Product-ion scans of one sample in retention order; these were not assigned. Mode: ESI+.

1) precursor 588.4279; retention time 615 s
447.304[100] | 505.346[85] | 389.266[83] | 563.390[80] | 409.275[61] | 467.323[34] | 313.204[33] | 585.386[31] | 496.342[31] | 503.329[31] | 448.308[30] | 380.259[27]

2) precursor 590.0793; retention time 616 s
590.414[100] | 590.079[95] | 589.742[3] | 589.408[3] | 590.293[1] | 590.237[1]

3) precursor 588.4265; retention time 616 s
447.301[100] | 505.344[97] | 389.261[93] | 563.392[80] | 438.299[77] | 467.322[60] | 117.093[47] | 409.279[44] | 496.343[41] | 380.256[39] | 313.209[37] | 448.307[36] | 331.217[33] | 371.251[32]

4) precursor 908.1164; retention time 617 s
873.622[100] | 874.125[82] | 874.626[46] | 875.127[22] | 875.631[7]

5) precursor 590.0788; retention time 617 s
590.413[100] | 590.079[95] | 589.405[2] | 589.741[2] | 590.227[1]

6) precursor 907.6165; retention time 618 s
874.123[100] | 873.622[95] | 874.624[59] | 875.126[21] | 875.630[7]

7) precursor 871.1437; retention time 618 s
621.430[100] | 505.346[89] | 679.476[77] | 563.388[75] | 447.304[69] | 737.511[66] | 389.263[64] | 175.137[63] | 117.094[57] | 186.130[48] | 795.561[46] | 157.110[35] | 506.347[34] | 853.603[33] | 680.480[33] | 233.181[33] | 157.124[33] | 868.580[27]

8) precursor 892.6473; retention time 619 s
186.130[100] | 447.303[92] | 563.389[83] | 117.094[81] | 175.138[74] | 505.345[74] | 621.432[72] | 389.260[71] | 679.474[67] | 737.512[65] | 795.556[56] | 233.180[55] | 157.126[53] | 157.108[51] | 331.218[34] | 858.600[33] | 215.152[33] | 622.432[33]

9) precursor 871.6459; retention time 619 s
563.389[100] | 679.474[99] | 505.343[95] | 621.430[90] | 737.517[89] | 117.094[83] | 447.301[82] | 389.261[67] | 795.556[64] | 186.129[62] | 853.603[45] | 175.139[41] | 215.152[40] | 680.479[38] | 233.179[34] | 622.433[34] | 738.517[34] | 99.083[29]

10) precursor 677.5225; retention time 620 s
677.522[100] | 365.146[86] | 337.112[38] | 366.147[13] | 435.292[10] | 590.484[10] | 338.116[7] | 591.494[5] | 659.512[4] | 158.969[4] | 436.298[4]

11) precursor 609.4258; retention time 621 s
609.426[100] | 590.080[27] | 590.417[17] | 590.750[10] | 226.959[5] | 129.991[4] | 606.464[3] | 591.086[3] | 90.979[2] | 606.432[2] | 607.473[2] | 590.342[2] | 337.113[2] | 135.006[2] | 158.967[2] | 591.419[1] | 265.969[1] | 270.980[1]

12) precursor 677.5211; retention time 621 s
677.522[100] | 365.145[67] | 337.112[34] | 435.292[14] | 366.147[13] | 590.486[10] | 338.118[5] | 591.492[4] | 436.298[3] | 659.506[3]

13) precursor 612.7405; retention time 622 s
609.762[100] | 609.427[69] | 610.096[52] | 610.429[25] | 590.415[14] | 590.081[13] | 610.766[8] | 590.749[8]

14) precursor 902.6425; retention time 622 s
902.643[100] | 873.623[31] | 874.125[24] | 874.625[7] | 899.980[2] | 226.957[2] | 875.135[1]

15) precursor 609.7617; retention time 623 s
609.761[100] | 590.080[2] | 590.749[2] | 590.408[2] | 226.958[1] | 563.396[1] | 337.114[1] | 505.341[1]

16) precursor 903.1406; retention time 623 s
903.144[100] | 873.622[10] | 874.124[7] | 901.637[7] | 874.619[3] | 875.125[1] | 621.427[1] | 899.642[1] | 900.301[1] | 186.126[1] | 226.957[1] | 900.639[1] | 175.139[1] | 447.303[1] | 899.983[1] | 563.395[1] | 233.182[1] | 901.149[1]

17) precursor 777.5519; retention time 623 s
777.549[100] | 775.544[10] | 226.959[8] | 775.789[5] | 775.844[5] | 774.578[5] | 775.882[4] | 775.298[4] | 265.966[4] | 776.045[3] | 775.455[3] | 764.538[3] | 774.178[3] | 216.927[2] | 756.533[2] | 773.614[2] | 775.047[2] | 774.527[2]

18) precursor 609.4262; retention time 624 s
609.426[100] | 590.083[1] | 389.261[1]

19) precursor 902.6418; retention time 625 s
902.643[100] | 873.621[2] | 874.125[1] | 447.303[1] | 563.389[1] | 679.475[1] | 505.350[1] | 737.521[1] | 621.433[1] | 117.093[1]

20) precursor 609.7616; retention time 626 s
609.761[100] | 447.303[1] | 389.258[1] | 505.345[1]

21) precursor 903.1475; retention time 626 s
903.146[100] | 901.637[5] | 621.430[1] | 505.347[1] | 679.475[1] | 563.385[1] | 737.517[1] | 873.619[1] | 874.117[1]

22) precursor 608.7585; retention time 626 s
608.756[100] | 505.343[10] | 447.302[9] | 389.258[8] | 563.385[7] | 467.322[7] | 438.300[7] | 496.338[5] | 331.219[5] | 525.365[4] | 380.254[4] | 603.420[4] | 265.972[4] | 438.801[4]

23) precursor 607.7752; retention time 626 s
447.304[100] | 505.344[68] | 389.262[58] | 409.277[57] | 563.386[43] | 380.257[37] | 129.992[35] | 438.298[32] | 467.323[31] | 496.336[30] | 604.460[29] | 438.803[29] | 117.094[28] | 265.968[28] | 409.778[27]

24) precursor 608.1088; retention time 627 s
447.301[100] | 505.351[76] | 389.259[70] | 563.386[70] | 380.256[44] | 496.342[44] | 409.274[43] | 129.992[39] | 158.968[35] | 117.093[34] | 313.207[33] | 467.319[32] | 564.395[31] | 467.823[30] | 438.299[29] | 605.442[29]

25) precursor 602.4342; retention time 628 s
315.163[100] | 599.416[78] | 599.741[67] | 600.078[46] | 600.423[46] | 447.303[38] | 343.229[38] | 438.299[37] | 467.321[30] | 505.347[30] | 117.094[29] | 380.255[29] | 389.259[26] | 409.280[25] | 317.181[21] | 226.958[21] | 175.137[20] | 438.797[19]

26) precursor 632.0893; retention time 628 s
609.761[100] | 609.428[98] | 610.096[65] | 226.957[25] | 610.430[23] | 158.970[11] | 610.768[8] | 90.978[5] | 317.179[5] | 608.759[4]

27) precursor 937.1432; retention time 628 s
902.644[100] | 903.145[85] | 903.647[47] | 904.149[22] | 904.649[6]

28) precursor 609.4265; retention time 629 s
609.426[100] | 447.302[1]

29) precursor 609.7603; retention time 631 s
609.760[100] | 609.426[93] | 610.095[61] | 608.754[2] | 609.088[2] | 609.571[1] | 609.612[1]

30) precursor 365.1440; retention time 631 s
365.144[100] | 90.979[24] | 158.968[16] | 243.106[8] | 226.957[6] | 105.036[4] | 163.080[3] | 363.188[2]

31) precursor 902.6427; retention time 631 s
902.642[100] | 737.516[1] | 679.473[1]

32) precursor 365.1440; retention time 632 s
365.143[100] | 90.978[29] | 158.969[15] | 226.956[9] | 243.105[5] | 105.037[5] | 163.079[2]

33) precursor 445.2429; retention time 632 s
443.344[100] | 445.241[34] | 315.104[12] | 389.178[11] | 259.041[7] | 333.115[6] | 179.073[5]

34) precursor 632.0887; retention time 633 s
317.180[100] | 609.760[54] | 629.107[53] | 609.426[48] | 629.487[33] | 629.447[31] | 610.092[29] | 628.772[29] | 318.183[20] | 630.492[16] | 629.779[15] | 226.957[15] | 610.428[12] | 158.969[7] | 209.121[4]

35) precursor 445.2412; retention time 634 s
443.343[100] | 445.242[28] | 389.179[12] | 315.105[10] | 259.041[8] | 179.071[8] | 333.115[7]

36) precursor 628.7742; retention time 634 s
317.179[100] | 628.773[76] | 609.425[25] | 609.761[23] | 318.182[16] | 625.514[15] | 610.095[13] | 626.516[12] | 610.430[5]

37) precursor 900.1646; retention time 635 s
679.470[100] | 505.343[82] | 447.302[76] | 621.426[75] | 795.563[74] | 737.517[69] | 563.387[67] | 186.130[66] | 389.258[49] | 175.137[44] | 117.093[40] | 680.478[39] | 622.436[38] | 215.150[36] | 853.606[36] | 796.563[35] | 738.520[33] | 157.108[31]

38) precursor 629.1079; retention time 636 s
629.108[100] | 317.180[38] | 609.761[16] | 609.426[16] | 610.095[8] | 318.183[7] | 626.522[4] | 625.510[3] | 610.422[3] | 627.517[3] | 226.957[2] | 627.468[2] | 158.967[2]

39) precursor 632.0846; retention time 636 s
629.107[100] | 628.773[72] | 629.442[55] | 629.776[25] | 609.760[12] | 317.179[11] | 609.426[9] | 630.112[9] | 610.095[7] | 226.955[6]

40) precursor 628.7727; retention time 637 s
628.773[100] | 609.423[5] | 317.179[4] | 625.511[4] | 609.759[3] | 626.515[3] | 610.094[2] | 447.298[1] | 226.956[1] | 610.425[1] | 438.299[1]

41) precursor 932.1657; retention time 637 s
932.165[100] | 902.642[13] | 903.146[9] | 930.656[8] | 903.643[3] | 792.613[1] | 904.151[1] | 853.603[1] | 447.305[1] | 226.955[1] | 929.644[1] | 928.624[1] | 215.150[1] | 679.475[1] | 793.613[1] | 505.344[1] | 157.107[1] | 233.182[1]

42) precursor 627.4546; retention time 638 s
625.514[100] | 317.179[54] | 226.957[29] | 609.428[28] | 609.758[20] | 216.928[20] | 447.302[15] | 158.968[13] | 318.184[12] | 625.431[12] | 621.431[9] | 389.260[9] | 610.092[9] | 467.320[9] | 505.345[8] | 409.282[7] | 438.298[7] | 315.164[6]

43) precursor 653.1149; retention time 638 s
337.112[100] | 628.774[46] | 629.108[44] | 629.443[22] | 338.116[18] | 653.117[18] | 629.778[8]

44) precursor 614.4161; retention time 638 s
614.421[100] | 611.095[39] | 610.765[29] | 216.926[26] | 611.442[17] | 158.967[14] | 226.954[14] | 610.427[11] | 90.979[9] | 610.088[9] | 315.168[8] | 609.770[7] | 611.528[6] | 135.001[6] | 611.772[5] | 603.429[5]

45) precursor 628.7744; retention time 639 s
628.774[100] | 317.179[2] | 625.512[1] | 626.515[1] | 609.426[1] | 609.763[1] | 621.433[1]

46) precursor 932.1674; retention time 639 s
932.166[100] | 930.657[6] | 902.646[3] | 903.145[2] | 903.640[1] | 737.519[1] | 621.430[1] | 505.350[1] | 795.557[1] | 679.471[1] | 186.129[1] | 928.641[1] | 117.094[1] | 157.125[1] | 929.676[1] | 447.305[1] | 563.390[1]

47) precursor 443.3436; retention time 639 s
443.344[100] | 441.328[8] | 389.183[6] | 315.104[4] | 259.041[3] | 179.075[3] | 333.118[2] | 90.979[2]

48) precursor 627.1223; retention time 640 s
625.513[100] | 317.179[82] | 226.955[49] | 216.928[25] | 505.344[22] | 389.254[21] | 467.317[20] | 621.434[20] | 409.275[20] | 380.256[19] | 447.303[18] | 438.294[16] | 563.385[16] | 117.092[16] | 448.306[15] | 158.967[14] | 318.180[14] | 496.337[13]

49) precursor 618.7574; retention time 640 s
618.756[100] | 438.299[31] | 540.018[18] | 525.359[14] | 409.278[13] | 496.345[12] | 447.303[12] | 467.326[11] | 615.476[11] | 615.093[11] | 438.802[10] | 616.451[10] | 554.386[10] | 477.996[10] | 117.095[9] | 351.232[8] | 505.342[8] | 380.756[8]

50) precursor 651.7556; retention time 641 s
629.092[100] | 628.757[89] | 337.103[71] | 629.427[57] | 629.763[27] | 338.107[13] | 630.092[9] | 628.418[5] | 630.432[4] | 628.080[4]

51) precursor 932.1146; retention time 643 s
932.115[100] | 930.608[3] | 679.433[1] | 621.403[1]

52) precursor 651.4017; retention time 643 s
629.074[100] | 628.739[87] | 629.408[65] | 337.094[35] | 629.741[25] | 338.098[8] | 630.076[8]

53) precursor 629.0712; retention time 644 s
629.072[100] | 628.737[92] | 629.406[65] | 628.066[2] | 628.401[2] | 628.923[1]

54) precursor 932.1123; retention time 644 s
932.112[100] | 930.603[2] | 621.393[1]

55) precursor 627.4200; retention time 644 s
625.475[100] | 447.275[81] | 505.316[70] | 621.394[63] | 563.356[47] | 467.293[47] | 409.251[46] | 389.239[44] | 226.944[42] | 438.274[40] | 496.312[35] | 380.233[34] | 317.162[34] | 371.226[28] | 467.790[25]

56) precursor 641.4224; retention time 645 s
447.278[100] | 621.395[94] | 389.238[86] | 563.355[82] | 505.319[78] | 639.491[37] | 175.127[35] | 622.398[33] | 639.354[31] | 506.319[26] | 371.230[26] | 313.189[25] | 186.119[25] | 233.168[25] | 331.198[24] | 448.280[24] | 117.088[22] | 564.360[21]

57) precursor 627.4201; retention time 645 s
447.274[100] | 625.475[89] | 621.393[84] | 563.356[71] | 389.237[69] | 505.315[62] | 438.270[57] | 409.253[56] | 467.293[41] | 380.231[37] | 496.314[37] | 117.087[37] | 226.943[36] | 622.398[35] | 216.917[29] | 313.187[28] | 331.200[28] | 496.812[28]

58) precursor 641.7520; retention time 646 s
621.393[100] | 447.278[89] | 389.235[85] | 563.358[82] | 505.317[82] | 175.127[41] | 438.272[39] | 117.087[35] | 313.188[34] | 409.250[33] | 317.159[30] | 506.322[30] | 448.281[28] | 639.491[28] | 331.196[28] | 380.230[27] | 622.403[27] | 157.098[25]

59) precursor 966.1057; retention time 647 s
931.610[100] | 932.111[95] | 932.613[57] | 933.117[27] | 933.617[9]

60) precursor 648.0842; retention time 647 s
629.072[100] | 628.737[97] | 629.406[57] | 648.085[45] | 337.093[41] | 629.741[23] | 338.097[6]

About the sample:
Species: Homo sapiens
Acquired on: impact
Method: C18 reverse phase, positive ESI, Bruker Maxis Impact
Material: feces
Clinical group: healthy
Extract: methanol-water (1:1)
Study: SEED Grants - - Fecal
